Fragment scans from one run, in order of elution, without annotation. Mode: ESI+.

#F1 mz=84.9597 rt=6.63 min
#Mass, norm. int.
55.9210, 564
56.9647, 843
67.0164, 904
67.0542, 794
73.8812, 774
79.9845, 574
84.9593, 1000

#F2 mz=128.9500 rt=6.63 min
#Mass, norm. int.
53.0386, 43
53.9084, 39
55.0180, 74
55.0545, 1000
55.9346, 62
57.0337, 49
57.0701, 58
59.0492, 286
67.0544, 57
69.0332, 48
69.0699, 883
70.9416, 199
70.9577, 71
71.0492, 477
73.0646, 102
78.9968, 48
83.0488, 288
83.0854, 997
84.0441, 277
84.0807, 504
86.0963, 43
88.0755, 290
89.0597, 112
93.0697, 56
94.1032, 45
96.0335, 46
96.9607, 113
100.0476, 87
100.9913, 41
101.0595, 271
111.0441, 166
111.0805, 522
111.1173, 55
111.9682, 183
128.9503, 113

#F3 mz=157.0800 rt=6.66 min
#Mass, norm. int.
55.0543, 32
56.9651, 281
67.0544, 35
68.9970, 43
69.0698, 242
72.9369, 45
74.9374, 225
75.0259, 101
78.9970, 203
79.0541, 39
81.0699, 132
83.0853, 41
93.0697, 178
94.9657, 29
95.0853, 104
95.9732, 30
97.0281, 33
97.0648, 127
97.1010, 57
97.9535, 43
102.0911, 33
105.0093, 40
106.9918, 205
107.0492, 104
111.0804, 57
111.1167, 43
111.9682, 364
113.9634, 92
114.0152, 30
115.9639, 907
121.1008, 55
125.0235, 45
139.0034, 29
139.0750, 114
139.1119, 151
157.0836, 1000

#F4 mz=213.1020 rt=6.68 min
#Mass, norm. int.
67.0540, 28
81.0333, 95
81.0701, 66
84.9597, 213
89.0596, 44
93.0697, 28
95.0854, 45
97.1008, 28
107.0489, 109
107.0851, 28
109.0281, 85
109.1013, 36
113.9401, 29
113.9631, 28
125.0594, 120
125.9641, 23
125.9866, 29
126.9720, 28
131.9296, 35
131.9503, 26
135.0440, 40
140.0463, 42
141.0001, 35
149.0588, 25
151.0392, 39
153.0539, 25
154.9666, 97
155.0699, 116
163.0386, 43
165.0546, 38
167.0340, 27
167.0705, 32
195.0656, 28
195.0916, 1000
196.0952, 47
213.1019, 365

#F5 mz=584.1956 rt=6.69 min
#Mass, norm. int.
57.9710, 38
97.0283, 1000
112.9543, 48
167.0702, 284
176.9712, 41
220.0610, 211
323.6685, 53

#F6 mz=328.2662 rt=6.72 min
#Mass, norm. int.
55.9647, 25
62.9502, 29
75.0259, 654
81.0694, 27
98.9840, 1000
117.0724, 47
140.8366, 28
246.8635, 54
251.1052, 47
284.8025, 42
286.2194, 57

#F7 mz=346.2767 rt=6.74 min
#Mass, norm. int.
75.0260, 1000
89.0415, 43
93.0368, 95
117.0729, 145
230.2113, 44
242.2296, 42
286.2192, 640
287.2219, 53
304.2297, 305

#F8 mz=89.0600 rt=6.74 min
#Mass, norm. int.
50.9426, 59
56.9650, 539
61.0286, 1000
70.0651, 597
72.0444, 625
72.0808, 135
89.0597, 307

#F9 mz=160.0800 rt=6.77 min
#Mass, norm. int.
55.9345, 24
56.9425, 78
72.9371, 135
74.0419, 57
75.0260, 281
92.0525, 224
93.0364, 23
96.9608, 31
97.9687, 254
99.0440, 41
113.9636, 1000
117.0701, 35
118.0317, 437
127.0389, 278
127.9791, 54
128.0423, 46
128.9505, 21
133.0647, 147
136.0423, 69
141.9585, 109

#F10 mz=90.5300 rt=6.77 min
#Mass, norm. int.
56.9650, 1000
59.0064, 25
61.0074, 61
65.0386, 255
70.0124, 133
70.9803, 29
72.0442, 26
72.0806, 181
72.9370, 116
76.9251, 27
79.0179, 31

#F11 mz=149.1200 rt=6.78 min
#Mass, norm. int.
59.0494, 585
65.0385, 50
72.9370, 37
73.0648, 1000
74.0679, 36
84.9595, 39
87.0439, 51
89.9399, 114
93.0334, 35
104.0087, 112
105.0332, 92
112.9554, 21
113.9633, 39
121.0284, 400
122.0192, 78
130.9662, 174
131.0489, 38
132.0036, 245

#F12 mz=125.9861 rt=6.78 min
#Mass, norm. int.
53.0024, 65
53.0389, 62
55.0542, 48
56.9649, 89
57.0336, 287
67.0542, 172
67.9348, 253
69.0333, 249
69.0696, 40
71.0491, 57
79.0542, 363
80.1012, 45
80.9925, 108
81.0331, 328
81.0697, 752
83.0494, 77
84.9596, 1000
85.0283, 335
85.0647, 69
85.9452, 194
89.9398, 224
95.0126, 50
97.0649, 47
97.1009, 41
99.0439, 929
107.0855, 162
108.0434, 40
108.9613, 224
109.0284, 285
109.0648, 233
109.1010, 437
111.0203, 106

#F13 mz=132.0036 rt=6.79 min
#Mass, norm. int.
72.9370, 1000
73.0647, 167
75.0260, 298
78.9988, 142
79.9967, 111
86.0599, 54
87.0438, 110
88.0041, 204
89.0017, 86
90.9474, 105
91.0539, 59
105.0696, 135
113.9635, 724
115.9638, 503
117.9594, 267
127.9791, 32

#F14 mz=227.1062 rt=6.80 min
#Mass, norm. int.
55.9345, 146
69.0700, 38
73.9447, 113
93.0699, 112
96.9608, 325
98.9613, 57
99.9691, 209
101.9644, 192
105.9344, 137
113.9636, 54
114.9561, 50
114.9714, 61
115.9641, 37
117.9346, 130
117.9796, 69
119.9752, 44
128.9506, 360
135.1168, 40
135.9454, 146
140.0464, 51
143.9587, 207
145.9294, 1000
145.9538, 112
149.0599, 126
149.1325, 56
155.0698, 45
159.0805, 47
163.9400, 907
167.0695, 259
177.0547, 66
177.9547, 39
181.0495, 130
186.9568, 114
209.0800, 101
209.0974, 39
227.1062, 53

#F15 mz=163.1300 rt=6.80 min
#Mass, norm. int.
55.0543, 229
57.0701, 347
58.9820, 36
73.0283, 47
75.0258, 41
77.0383, 72
79.0539, 37
83.0854, 36
84.9595, 287
87.0436, 34
89.0596, 439
91.0548, 31
94.0491, 37
95.0491, 36
100.9570, 41
101.9643, 52
105.0334, 1000
106.0365, 40
107.0488, 43
107.0850, 38
117.0698, 77
119.9748, 69
121.0646, 384
121.9576, 65
131.0489, 211
135.0438, 682
145.0647, 513

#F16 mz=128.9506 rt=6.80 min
#Mass, norm. int.
55.0178, 42
55.0545, 947
55.9345, 73
56.0577, 47
56.9650, 62
59.0492, 166
60.0678, 34
60.9865, 34
67.0544, 43
68.9969, 51
69.0334, 50
69.0699, 770
70.9417, 189
70.9579, 45
71.0492, 452
72.9368, 45
73.0648, 52
75.0899, 35
78.9969, 57
80.0439, 42
83.0490, 217
83.0854, 1000
84.0443, 224
84.0806, 373
88.0755, 258
89.0597, 58
91.0541, 36
93.0698, 43
96.9607, 186
97.8867, 44
101.0597, 165
111.0439, 91
111.0803, 447
111.1167, 46
111.9681, 172
128.9506, 160

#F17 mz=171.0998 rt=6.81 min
#Mass, norm. int.
55.0543, 45
69.0698, 200
72.0442, 102
72.9370, 107
79.0541, 40
83.0491, 49
83.0855, 49
84.9595, 150
88.9525, 58
89.0709, 45
89.9398, 275
93.0698, 98
95.0855, 35
96.9610, 58
97.0648, 35
98.9613, 43
107.0856, 121
109.1009, 98
109.9584, 92
111.0439, 52
111.0803, 50
112.9556, 199
113.9637, 40
114.9716, 34
125.0966, 80
128.9507, 238
130.0078, 44
130.9663, 1000
135.1170, 127
139.0389, 149
142.0582, 38
148.9773, 36
153.0181, 37
153.0906, 46
153.1279, 39
171.0995, 257

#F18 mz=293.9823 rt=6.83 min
#Mass, norm. int.
111.0076, 29
115.0389, 299
129.0180, 260
139.0023, 31
157.0493, 1000

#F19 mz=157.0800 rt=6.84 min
#Mass, norm. int.
55.0543, 95
56.9650, 197
60.9865, 30
69.0698, 284
70.9415, 22
72.9369, 34
74.9375, 165
75.0258, 43
78.9969, 158
81.0696, 123
83.0487, 41
83.0851, 38
91.0543, 29
93.0696, 96
95.0486, 24
95.0851, 130
95.9732, 39
97.0645, 172
97.1009, 50
97.9532, 26
97.9910, 23
102.0910, 43
106.9918, 195
111.0801, 47
111.1169, 29
111.9682, 300
113.9635, 46
114.9652, 24
115.9639, 743
121.1013, 73
127.9639, 23
129.9789, 22
139.0028, 22
139.0751, 107
139.1116, 102
157.0834, 1000

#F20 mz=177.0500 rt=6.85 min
#Mass, norm. int.
55.9346, 35
70.9578, 30
75.0260, 45
89.9398, 35
96.9608, 198
107.9507, 35
113.9635, 70
114.9714, 55
117.9347, 86
118.0317, 93
120.0803, 20
128.9505, 198
135.9452, 62
141.9586, 30
149.0231, 1000
149.0596, 22
150.0265, 65
158.9609, 52
159.0798, 27

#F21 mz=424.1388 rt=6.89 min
#Mass, norm. int.
56.9678, 40
96.0248, 34
96.9082, 36
137.0598, 94
138.0544, 66
167.0706, 60
175.8707, 35
209.0593, 53
213.0907, 154
216.9888, 40
241.0856, 549
243.0654, 1000
255.0643, 41
269.0818, 54
288.0992, 86

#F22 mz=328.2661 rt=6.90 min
#Mass, norm. int.
55.0204, 22
75.0260, 777
93.0363, 54
98.9840, 1000
117.0732, 60
265.0276, 114
283.0400, 44
286.2195, 44
291.9319, 29

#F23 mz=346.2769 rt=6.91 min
#Mass, norm. int.
75.0260, 1000
89.0414, 50
93.0364, 82
117.0728, 160
230.2116, 44
242.2301, 50
286.2190, 598
287.2221, 67
304.2292, 268
305.2322, 45

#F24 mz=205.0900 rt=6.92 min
#Mass, norm. int.
55.9345, 26
57.0700, 24
96.9608, 56
105.0700, 50
105.9347, 26
117.9344, 22
128.9509, 57
133.0647, 756
134.0681, 46
135.9452, 41
143.0491, 40
145.9297, 163
149.0232, 236
159.0438, 58
161.0596, 1000
162.0634, 81
163.9402, 147
177.0547, 103
187.0390, 151

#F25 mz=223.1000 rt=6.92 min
#Mass, norm. int.
105.0698, 21
133.0647, 483
134.0681, 24
141.9585, 35
149.0232, 1000
150.0266, 45
159.0440, 35
161.0596, 944
162.0637, 58
177.0545, 278
187.0388, 94
205.0495, 194

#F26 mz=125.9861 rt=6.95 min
#Mass, norm. int.
55.0545, 102
56.9649, 97
57.0336, 41
67.0541, 311
67.9347, 273
69.0333, 232
69.0697, 99
71.0492, 68
78.9967, 60
79.0540, 387
81.0333, 298
81.0698, 890
83.0489, 110
84.9375, 90
84.9596, 1000
85.0281, 87
85.9451, 120
89.9398, 106
99.0031, 77
99.0438, 138
99.0803, 77
107.0856, 83
108.9613, 108
109.0284, 246
109.0648, 220
109.1011, 466
111.0209, 96

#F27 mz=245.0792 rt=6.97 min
#Mass, norm. int.
86.9159, 57
105.0336, 83
105.0697, 87
133.0649, 253
161.0594, 1000
205.0506, 133
229.0888, 64
245.0804, 101

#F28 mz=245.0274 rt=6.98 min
#Mass, norm. int.
52.9409, 48
67.9485, 54
105.0331, 157
107.0487, 78
109.9819, 63
133.0647, 420
161.0597, 1000
205.0502, 87
219.1637, 62

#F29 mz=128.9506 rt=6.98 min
#Mass, norm. int.
55.0179, 61
55.0545, 998
55.9345, 45
56.9648, 41
57.0700, 79
59.0491, 195
67.0542, 54
69.0335, 53
69.0699, 910
70.9419, 56
71.0492, 398
73.0647, 107
78.9967, 46
83.0490, 233
83.0854, 1000
84.0441, 312
84.0805, 486
84.0888, 64
86.0962, 50
88.0758, 364
88.1119, 49
89.0595, 232
101.0596, 96
111.0435, 98
111.0804, 403
111.0868, 53
111.1164, 52
111.9682, 227
128.9509, 66

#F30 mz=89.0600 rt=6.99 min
#Mass, norm. int.
56.9649, 463
61.0287, 1000
70.0650, 557
72.0444, 927
72.0806, 416
89.0594, 130

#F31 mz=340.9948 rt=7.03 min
#Mass, norm. int.
100.1119, 45
107.0492, 51
117.8539, 26
136.9495, 33
178.9788, 53
180.9943, 110
190.9788, 65
192.9963, 40
206.0011, 112
206.9744, 116
207.0102, 223
208.9896, 159
220.9906, 31
223.0050, 1000
223.9766, 39
224.0087, 46
232.9883, 31
237.7801, 26
251.0003, 251
252.9790, 28
270.3011, 32
276.9776, 100

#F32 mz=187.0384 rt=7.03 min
#Mass, norm. int.
55.9345, 36
67.0541, 74
69.0446, 35
73.9449, 22
75.0258, 73
81.0697, 37
93.0698, 42
95.0855, 40
96.9610, 38
100.9565, 34
101.9646, 129
102.0367, 62
105.9345, 21
107.0855, 42
109.1011, 141
113.0236, 20
113.9640, 147
116.9513, 65
117.9593, 31
118.9420, 35
119.9750, 75
123.0804, 29
123.1166, 78
127.0389, 25
128.9505, 38
131.0490, 78
133.1015, 33
145.9291, 72
145.9548, 27
149.0598, 32
151.0759, 21
159.0439, 175
163.9405, 66
173.0830, 95
177.0546, 75
187.0388, 1000

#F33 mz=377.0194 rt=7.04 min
#Mass, norm. int.
98.0999, 41
107.0489, 79
190.9792, 65
208.9900, 91
211.2311, 45
223.0052, 1000
232.0054, 211
246.0212, 50
251.0003, 522
271.9788, 176
274.0157, 658
275.0188, 57
289.9879, 55
308.0010, 76
308.1322, 51

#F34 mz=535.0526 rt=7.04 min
#Mass, norm. int.
161.9757, 143
178.9786, 220
179.9866, 230
180.9933, 74
181.9660, 103
187.9913, 126
190.9788, 66
191.9864, 113
193.9661, 78
194.9740, 104
195.9814, 72
206.0020, 985
207.0060, 200
208.9892, 135
215.9981, 56
219.9817, 83
221.0260, 52
223.0047, 454
224.0123, 147
248.9840, 54
249.9915, 268
250.9994, 1000
252.0038, 67
265.0150, 219
268.0016, 53
269.0103, 75
293.0098, 178
294.9887, 107
298.0636, 170
299.0684, 71
313.0507, 112
326.0592, 51
341.0464, 121
369.0406, 228
383.0567, 287
411.0529, 111

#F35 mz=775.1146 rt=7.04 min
#Mass, norm. int.
107.0485, 40
161.9764, 127
178.9784, 198
179.9871, 217
181.9658, 131
187.9918, 87
191.9864, 113
193.9666, 52
194.9740, 134
195.9813, 91
206.0021, 1000
207.0051, 173
208.9894, 47
219.9820, 105
223.0047, 435
224.0122, 149
232.9900, 41
233.9986, 41
237.9926, 55
249.9915, 683
250.9993, 914
252.0025, 42
265.0159, 203
268.0027, 116
269.0105, 41
293.0103, 443
294.9895, 338
298.0657, 130
312.9999, 92
313.0529, 109
341.0453, 293
354.0530, 127
355.0136, 97
369.0416, 205
383.0563, 401
411.0533, 397

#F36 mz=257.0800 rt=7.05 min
#Mass, norm. int.
107.0489, 807
119.0490, 65
123.0438, 86
133.0646, 115
135.0438, 38
161.0594, 788
177.0543, 522
187.0388, 30
195.0649, 187
205.0491, 1000
223.0596, 73
229.0856, 21

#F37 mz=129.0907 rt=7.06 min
#Mass, norm. int.
55.0544, 935
57.0701, 81
58.9393, 43
59.0492, 212
69.0337, 67
69.0699, 757
71.0491, 428
73.0646, 77
83.0491, 98
83.0854, 1000
84.0443, 349
84.0806, 770
88.0756, 507
88.1118, 223
89.0594, 283
94.0366, 44
97.0282, 69
101.0594, 184
102.8502, 46
107.1406, 44
111.0062, 38
111.0439, 77
111.0805, 381
111.1165, 54
111.9683, 59
129.0909, 101

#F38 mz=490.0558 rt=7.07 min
#Mass, norm. int.
121.9833, 57
161.9762, 70
179.9865, 306
187.9902, 77
191.9869, 73
206.0022, 1000
215.9980, 59
249.9921, 251
298.0634, 250
329.9199, 64

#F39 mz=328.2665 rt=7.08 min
#Mass, norm. int.
75.0260, 710
88.0755, 435
93.0369, 56
98.9840, 1000
117.0732, 138
207.8810, 42
265.0268, 54
283.0397, 69
286.2171, 43

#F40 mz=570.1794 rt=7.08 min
#Mass, norm. int.
69.0336, 30
91.0543, 29
97.0283, 1000
106.0286, 105
124.0390, 206
135.9028, 23
168.0858, 27
220.0595, 187
227.7751, 25
232.0588, 31
238.0709, 25
242.1049, 27
249.2210, 24
250.0712, 62
268.0809, 174
418.4765, 29

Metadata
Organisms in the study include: Bacteria, Fungi
MS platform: Q Exactive Plus
Sample: material: wood shavings extract; method: reverse phase LC-MS/MS, Q Exactive Plus; extract: 50% methanol soak
Title: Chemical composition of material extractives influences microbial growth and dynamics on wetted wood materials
